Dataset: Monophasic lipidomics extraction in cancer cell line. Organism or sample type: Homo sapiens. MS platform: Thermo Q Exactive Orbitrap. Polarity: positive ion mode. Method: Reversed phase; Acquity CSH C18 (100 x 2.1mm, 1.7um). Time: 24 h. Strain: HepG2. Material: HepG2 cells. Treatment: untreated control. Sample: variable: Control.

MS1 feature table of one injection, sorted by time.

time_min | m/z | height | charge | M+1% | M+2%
13.02 | 573.489 | 1.1e6 | 1 | 44 | -
13.02 | 910.786 | 6.6e5 | 1 | 63 | -
13.02 | 601.520 | 6.5e5 | 1 | 47 | -
13.02 | 726.662 | 4.5e5 | 1 | 49 | 13
13.03 | 934.881 | 3.5e5 | 1 | 59 | -
13.05 | 752.677 | 2.5e6 | 1 | 53 | 14
13.05 | 936.802 | 1.6e6 | 1 | 68 | 23
13.05 | 822.755 | 6.6e5 | 1 | 58 | 17
13.05 | 724.718 | 6.1e5 | 1 | 52 | 12
13.05 | 871.679 | 5.6e5 | 1 | 63 | -
13.05 | 950.817 | 4.1e5 | 1 | 74 | 25
13.05 | 908.769 | 2.3e5 | 1 | 73 | -
13.05 | 863.855 | 1.5e6 | 1 | 62 | 20
13.05 | 776.750 | 1.3e6 | 1 | 56 | 16
13.05 | 877.870 | 7.0e5 | 1 | 65 | 20
13.07 | 892.740 | 5.3e6 | 1 | 68 | 26
13.07 | 778.693 | 3.2e6 | 1 | 55 | 17
13.07 | 962.818 | 9.5e5 | 1 | 71 | -
13.07 | 976.833 | 2.6e5 | 1 | 76 | -
13.08 | 848.771 | 9.7e5 | 1 | 60 | -
13.08 | 898.698 | 2.9e5 | - | - | -
13.09 | 783.648 | 3.4e5 | 1 | 54 | 16
13.09 | 754.729 | 2.1e5 | 1 | 53 | -
13.10 | 969.836 | 1.3e6 | 1 | 65 | 25
13.11 | 968.771 | 2.9e5 | 1 | 62 | 28
13.12 | 897.695 | 4.3e5 | - | - | -
13.12 | 995.852 | 3.6e5 | 1 | 64 | 23
13.12 | 599.504 | 3.3e5 | 1 | 43 | -
13.12 | 881.719 | 2.4e5 | - | - | -
13.13 | 860.734 | 2.8e5 | 1 | 58 | 22
13.13 | 874.787 | 7.5e5 | 1 | 64 | -
13.14 | 930.812 | 3.6e5 | 1 | 73 | -
13.15 | 804.709 | 1.8e6 | 1 | 62 | -
13.16 | 821.664 | 6.5e5 | 1 | 57 | -
13.16 | 900.803 | 3.9e5 | 1 | 60 | -
13.16 | 858.758 | 2.1e5 | - | - | -
13.16 | 988.834 | 2.2e5 | - | - | -
13.17 | 809.664 | 2.6e5 | 1 | 56 | 19
13.18 | 912.803 | 6.7e5 | 1 | 66 | -
13.18 | 990.905 | 2.2e5 | - | - | -
13.18 | 926.821 | 2.1e5 | - | - | -
13.19 | 866.781 | 2.3e5 | 1 | 61 | -
13.20 | 964.890 | 4.1e5 | 1 | 71 | 25
13.20 | 894.813 | 7.4e5 | 1 | 59 | 22
13.20 | 899.768 | 2.8e5 | 1 | 38 | -
13.21 | 920.828 | 4.5e5 | - | - | -
13.25 | 950.801 | 2.7e6 | 1 | 64 | 25
13.25 | 949.802 | 2.1e6 | - | - | -
13.25 | 965.817 | 4.2e5 | 1 | 47 | 17
13.25 | 954.757 | 3.9e5 | 1 | 64 | 29
13.25 | 964.815 | 3.8e5 | - | - | -
13.25 | 1019.880 | 2.2e5 | 1 | 69 | 27
13.26 | 863.692 | 2.3e6 | 1 | 74 | 29
13.26 | 885.673 | 1.8e6 | 1 | 63 | 22
13.26 | 907.728 | 8.4e5 | 1 | 72 | -
13.26 | 262.907 | 7.2e5 | - | - | -
13.26 | 847.680 | 6.4e5 | 1 | 63 | -
13.26 | 600.803 | 3.6e5 | - | - | -
13.26 | 901.646 | 3.4e5 | 1 | 66 | 27
13.26 | 922.765 | 3.4e5 | 1 | 74 | 28
13.26 | 909.748 | 2.7e5 | 1 | 27 | -
13.26 | 502.825 | 2.6e5 | - | - | -
13.26 | 474.826 | 2.6e5 | - | - | -
13.27 | 382.866 | 9.3e5 | - | - | -
13.27 | 480.844 | 2.6e5 | - | - | -
13.27 | 452.844 | 2.4e5 | - | - | -
13.27 | 873.695 | 4.7e5 | 1 | 59 | -
13.27 | 360.884 | 2.1e5 | - | - | -
13.29 | 745.632 | 1.1e6 | 1 | 50 | 14
13.29 | 968.770 | 7.0e5 | 1 | 67 | -
13.29 | 776.750 | 5.6e5 | 1 | 59 | -
13.29 | 824.771 | 5.6e5 | 1 | 53 | 16
13.29 | 863.854 | 4.7e5 | 1 | 67 | -
13.29 | 249.254 | 3.3e5 | - | - | -
13.30 | 810.753 | 1.7e6 | 1 | 53 | 13
13.30 | 994.785 | 6.5e5 | 1 | 77 | -
13.30 | 877.869 | 6.5e5 | 1 | 63 | 26
13.30 | 891.606 | 3.9e5 | 1 | 47 | -
13.30 | 903.884 | 3.3e5 | 1 | 68 | 23
13.30 | 841.802 | 2.9e5 | 1 | 59 | -
13.30 | 854.722 | 2.7e5 | 1 | 62 | -
13.30 | 782.723 | 2.6e5 | 1 | 45 | -
13.30 | 776.680 | 2.2e5 | 1 | 47 | -
13.31 | 771.723 | 1.5e6 | 1 | 54 | 16
13.31 | 808.739 | 1.2e6 | 1 | 55 | -
13.31 | 787.622 | 1.2e6 | 1 | 50 | 20
13.31 | 889.868 | 7.3e5 | 1 | 68 | -
13.31 | 790.765 | 5.7e5 | 1 | 55 | -
13.33 | 842.723 | 3.4e6 | 1 | 64 | -
13.33 | 850.785 | 3.1e6 | 1 | 60 | 19
13.33 | 802.764 | 1.1e6 | 1 | 65 | -
13.33 | 823.757 | 4.2e5 | - | - | -
13.33 | 917.620 | 2.8e5 | 1 | 61 | -
13.34 | 797.662 | 5.9e6 | 1 | 51 | 18
13.34 | 521.456 | 1.2e6 | 1 | 39 | -
13.34 | 906.753 | 1.1e6 | 1 | 58 | -
13.34 | 880.739 | 8.6e5 | - | - | -
13.34 | 495.441 | 4.6e5 | 1 | 30 | -
13.34 | 738.733 | 2.7e5 | 1 | 54 | -
13.34 | 793.289 | 2.3e5 | - | - | -
